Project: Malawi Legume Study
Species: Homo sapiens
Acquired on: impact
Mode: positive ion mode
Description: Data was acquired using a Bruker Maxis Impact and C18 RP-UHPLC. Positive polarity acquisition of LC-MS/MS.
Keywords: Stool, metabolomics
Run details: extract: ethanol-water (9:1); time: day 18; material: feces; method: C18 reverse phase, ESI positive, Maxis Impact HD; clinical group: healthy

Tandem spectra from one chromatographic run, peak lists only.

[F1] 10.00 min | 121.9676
#mz	Rel. Int.
121.965	100
79.054	6

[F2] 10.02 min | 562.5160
#mz	Rel. Int.
562.513	100
559.521	89
559.378	84
560.529	49
226.953	40
158.967	24
560.360	22
457.282	15
235.961	13
216.921	13
282.285	13
431.868	12
559.445	11
560.463	11
284.297	10
281.296	10
152.965	9
502.533	9
87.977	9
295.907	8
337.100	8
507.361	8
156.985	8
313.158	8
495.259	8
559.649	8
536.353	8
75.066	7

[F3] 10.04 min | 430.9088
#mz	Rel. Int.
226.950	100
429.283	54
428.306	14
158.963	12
82.947	8
295.893	8
429.199	7
390.962	6
90.976	6
159.966	6
216.921	6
148.007	6
170.021	6
163.150	5
227.092	5
197.074	5
233.026	5
288.945	5
313.080	5
363.985	5
385.076	5
298.931	5
172.982	4
227.963	4
427.858	4
287.045	4
349.191	4
371.150	4

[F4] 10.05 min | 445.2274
#mz	Rel. Int.
443.335	100
158.963	14
399.248	14
390.172	12
90.978	10
179.065	9
277.042	9
389.186	8
107.967	7
379.002	7
443.254	7
311.986	7
331.938	7
233.054	6
195.964	6
443.152	5
242.923	5
104.012	5
171.992	5
213.004	5
216.923	5
374.988	5
397.233	5
426.397	5
152.966	5
251.123	5
389.232	5
83.083	4

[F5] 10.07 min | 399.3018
#mz	Rel. Int.
399.308	100
226.949	9
397.292	8
104.008	4
158.962	4
375.171	4
333.328	3
323.142	3
100.074	3
233.031	3
290.986	3
90.974	3
161.131	3
228.950	3
233.068	3
255.103	3
147.008	3
178.065	2
397.248	2
332.168	2
148.008	2
330.955	2
356.436	2
397.416	2
217.118	2
343.120	2

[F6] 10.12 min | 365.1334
#mz	Rel. Int.
365.137	100
90.977	12
226.952	10
158.964	5
363.177	5
322.183	2
294.945	2
363.212	2
243.101	2
291.122	2
230.971	2
162.017	2
237.120	2
231.085	1
253.931	1
281.120	1
223.096	1
162.994	1
363.301	1
137.057	1
227.950	1
235.089	1
295.938	1
325.179	1
229.008	1
241.147	1
295.118	1
298.976	1

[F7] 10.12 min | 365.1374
#mz	Rel. Int.
365.136	100
90.977	12
226.949	10
158.965	7
235.135	2
184.890	2
190.869	2
363.252	2
162.996	2
318.138	2
363.197	2
181.081	1
320.005	1
264.127	1
160.036	1
181.013	1
255.060	1
298.984	1
80.935	1
105.035	1
225.120	1
253.075	1
355.289	1
234.105	1
255.994	1
163.076	1
117.070	1
245.117	1

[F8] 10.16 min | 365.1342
#mz	Rel. Int.
365.135	100
158.967	10
226.955	9
90.977	5
123.042	2
249.090	2
363.215	2
243.096	2
227.925	2
324.142	2
161.018	1
297.137	1
105.002	1
363.188	1
277.098	1
305.175	1
247.135	1
249.071	1
228.060	1
168.037	1
173.018	1
228.979	1
235.115	1
294.136	1
363.154	1
298.954	1
233.020	1
121.058	1

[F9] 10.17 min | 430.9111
#mz	Rel. Int.
226.953	100
429.280	48
158.966	44
90.977	29
428.309	27
429.319	22
162.998	9
365.138	9
429.218	9
303.950	8
162.049	8
179.115	8
218.914	7
363.925	7
158.925	7
217.010	7
428.254	7
158.945	6
135.007	6
157.060	5
170.042	5
346.957	5
414.058	5
238.115	5
295.888	5
389.392	5
227.032	5
228.951	5

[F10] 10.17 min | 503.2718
#mz	Rel. Int.
501.346	100
135.007	69
101.071	66
260.168	55
177.092	51
485.368	49
156.014	38
184.891	37
433.108	37
487.284	37
401.245	36
107.966	33
148.007	33
161.021	33
145.104	32
341.184	32
360.102	32
385.994	30
399.225	30
434.331	30
457.277	30
158.965	29
298.025	29
458.278	29
178.097	27
439.045	27
197.123	26
305.172	26

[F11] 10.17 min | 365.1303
#mz	Rel. Int.
365.136	100
226.951	11
158.967	7
90.975	6
193.084	2
307.207	2
181.082	1
243.099	1
251.244	1
294.991	1
89.060	1
104.992	1
303.156	1
319.046	1
245.110	1
305.165	1
137.051	1
158.931	1
159.971	1
184.892	1
296.114	1
310.200	1
363.173	1
363.228	1
80.942	1
126.856	1
287.122	1
308.007	1

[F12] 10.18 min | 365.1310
#mz	Rel. Int.
365.136	100
226.950	15
90.976	11
158.966	9
243.098	3
283.692	2
227.964	2
227.063	2
182.896	1
214.110	1
229.955	1
213.977	1
295.894	1
347.164	1
349.135	1
109.096	1
165.090	1
170.027	1
223.087	1
321.021	1
197.129	1
363.188	1
159.962	1
247.155	1
363.242	1
105.004	1
186.996	1
231.092	1

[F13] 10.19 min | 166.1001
#mz	Rel. Int.
166.098	100
124.088	81
125.076	12
148.088	6
83.058	5
149.089	3
85.036	3
123.090	2

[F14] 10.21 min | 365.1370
#mz	Rel. Int.
365.135	100
226.952	13
90.976	12
158.963	5
363.177	3
159.966	3
363.158	3
162.997	2
363.247	2
363.218	2
161.017	1
165.061	1
195.974	1
197.106	1
230.985	1
245.109	1
179.068	1
287.156	1
195.097	1
82.945	1
231.070	1
297.064	1
298.735	1
305.169	1
245.953	1
263.941	1
264.087	1
306.839	1

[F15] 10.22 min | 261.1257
#mz	Rel. Int.
261.127	100
126.027	16
90.975	12
136.093	11
203.094	9
125.033	9
200.082	8
216.176	7
151.139	6
158.972	6
160.071	6
202.110	6

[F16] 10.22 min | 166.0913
#mz	Rel. Int.
124.087	100
125.085	26
148.087	8
149.069	5
84.045	4

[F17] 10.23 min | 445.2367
#mz	Rel. Int.
445.236	100
443.333	56
263.954	17
399.234	11
226.950	10
443.253	8
158.961	8
289.129	7
270.984	6
343.181	6
179.067	5
247.924	5
155.007	5
245.103	5
295.141	5
353.224	4
389.169	4
306.169	4
331.935	4
223.096	4
380.073	4
90.976	4
177.044	4
234.006	4
307.105	4
148.061	4
333.098	4
387.878	3

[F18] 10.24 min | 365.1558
#mz	Rel. Int.
226.951	100
90.976	78
158.964	72
307.150	21
363.157	15
140.181	15
163.077	14
297.003	12
145.024	11
363.216	11
159.968	10
162.013	10
185.890	10
234.753	10
362.173	10
217.101	9
279.126	9
91.978	9
298.969	9
161.018	9
129.989	8
217.122	8
341.189	8
160.114	7
163.000	7
330.296	7
254.137	7
280.996	7

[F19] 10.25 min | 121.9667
#mz	Rel. Int.
121.965	100
82.064	8
79.057	8
107.060	6

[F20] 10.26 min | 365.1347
#mz	Rel. Int.
365.135	100
226.951	10
90.976	8
158.963	5
363.175	3
181.094	2
243.097	2
162.994	1
305.165	1
363.147	1
295.968	1
295.924	1
363.221	1
82.944	1
303.163	1
271.958	1
105.033	1
148.905	1
207.142	1
237.105	1
170.018	1
265.113	1
288.170	1
299.002	1
311.006	1
164.084	1
173.059	1
229.004	1

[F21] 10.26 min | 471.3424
#mz	Rel. Int.
337.105	100
469.254	48
151.112	39
226.942	38
135.000	34
151.041	32
326.878	29
180.974	27
295.864	27
334.022	27
87.975	26
90.065	26
213.921	26
230.006	26
315.016	26
415.270	26
430.937	26
460.492	26
132.988	25
295.891	25
380.200	24
211.098	23
233.018	23
393.297	23
167.051	21
298.008	21
299.017	21
299.063	21

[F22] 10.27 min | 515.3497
#mz	Rel. Int.
515.352	100
448.989	6
375.240	6
257.055	5
226.949	5
477.005	5
469.247	5
195.970	5
334.006	4
449.990	4
313.114	4
513.413	4
259.059	4
161.014	4
430.926	4
152.956	4
226.901	4
308.894	4
385.762	4
401.302	4
230.016	4
323.142	4
513.330	4
134.996	4
329.152	4
332.220	4
366.147	4
475.027	4

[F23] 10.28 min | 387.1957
#mz	Rel. Int.
387.198	100
385.255	26
385.180	23
216.921	11
341.197	10
385.222	9
82.944	7
385.298	7
181.086	6
323.159	6
123.042	5
342.196	5
166.020	5
90.980	4
195.085	4
302.056	4
148.013	4
183.059	4
242.990	4
169.031	3
105.001	3
184.984	3
261.262	3
191.016	3
191.078	3
249.113	3
252.965	3
255.125	3

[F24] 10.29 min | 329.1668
#mz	Rel. Int.
149.062	100
90.978	50
213.987	42
327.221	41
327.136	33
183.069	32
203.108	27
153.086	24
127.113	23
191.009	23
161.058	23
181.083	23
284.156	22
93.977	21
277.188	21
134.988	20
152.965	20
165.108	20
87.976	19
276.125	19
327.190	19
263.955	18
301.168	17
158.946	16
206.111	16

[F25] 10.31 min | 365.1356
#mz	Rel. Int.
365.135	100
226.954	13
90.978	9
158.965	9
168.033	2
99.044	2
124.028	2
334.778	2
297.011	1
207.006	1
297.135	1
131.066	1
135.045	1
207.095	1
363.293	1
145.024	1
175.109	1
123.081	1
225.136	1
363.151	1
279.182	1
298.967	1
300.967	1
193.081	1
277.173	1
363.112	1
237.110	1
198.105	1

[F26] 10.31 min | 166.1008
#mz	Rel. Int.
166.098	100
124.087	94
84.046	9
125.086	9
148.087	7

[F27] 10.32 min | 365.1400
#mz	Rel. Int.
365.137	100
226.952	11
90.977	8
158.963	6
162.999	4
170.031	2
222.972	1
319.943	1
147.012	1
294.938	1
335.191	1
243.108	1
89.060	1
244.098	1
241.972	1
305.160	1
126.029	1
161.020	1
277.145	1
298.990	1
159.967	1
219.058	1
229.079	1
186.080	1
295.894	1
193.080	1
363.224	1
213.985	1

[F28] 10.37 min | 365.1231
#mz	Rel. Int.
226.952	100
158.962	22
159.973	17
231.058	17
90.975	15
363.222	14
363.186	13
163.005	13
170.037	13
233.022	13
123.119	12
305.142	11
347.331	11
317.148	10
363.299	10
162.190	10
232.091	9
243.104	9
104.007	9
195.095	9
230.988	9
203.779	9
152.039	8
161.094	8
263.959	8
363.163	8
195.956	7
301.281	7

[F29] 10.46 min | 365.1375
#mz	Rel. Int.
365.136	100
226.954	12
90.977	7
158.964	4
363.145	2
123.041	2
308.216	2
193.086	1
121.065	1
362.380	1
215.782	1
218.929	1
309.241	1
204.879	1
270.234	1
243.094	1
307.148	1
161.014	1
171.004	1
237.118	1
300.163	1
306.150	1
179.066	1
181.047	1
250.078	1
159.969	1
198.073	1
220.064	1

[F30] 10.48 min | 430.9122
#mz	Rel. Int.
226.949	100
90.976	28
429.283	26
158.965	21
428.311	15
365.146	9
362.924	8
429.210	8
229.860	7
315.971	7
142.936	6
207.008	6
144.100	5
382.274	5
392.157	5
345.224	4
428.258	4
261.212	4
276.988	4
162.997	4
294.979	4
319.999	4
184.886	3
404.976	3
147.011	3
216.926	3
226.907	3
303.951	3

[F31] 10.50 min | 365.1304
#mz	Rel. Int.
365.135	100
226.952	12
158.964	10
90.976	7
363.249	3
363.176	2
306.182	1
229.003	1
200.095	1
153.096	1
227.023	1
235.127	1
363.130	1
184.036	1
199.995	1
237.112	1
241.778	1
243.110	1
253.102	1
140.965	1
170.036	1
186.129	1
123.119	1
149.024	1
231.025	1
148.051	1
160.966	1
228.958	1

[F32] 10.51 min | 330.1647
#mz	Rel. Int.
207.123	100
207.097	53
263.955	48
165.121	46
283.162	46
330.168	45
149.057	36
197.080	36
240.270	36
312.694	36
137.059	35
203.133	31
195.102	30
268.958	30
125.095	27
152.963	27
135.041	26
244.104	26
209.121	24
295.163	20
192.030	19
233.055	19
235.966	19
311.089	19
312.319	17

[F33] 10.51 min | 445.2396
#mz	Rel. Int.
445.237	100
443.330	44
443.286	8
158.964	6
443.222	5
90.976	5
195.972	5
389.169	5
333.109	5
179.069	4
315.102	4
172.960	4
263.947	4
443.191	3
391.246	3
175.017	3
255.120	3
243.007	3
351.160	3
152.965	3
399.245	3
198.076	3
157.085	3
209.068	3
298.973	3
389.288	3
101.072	2
259.028	2
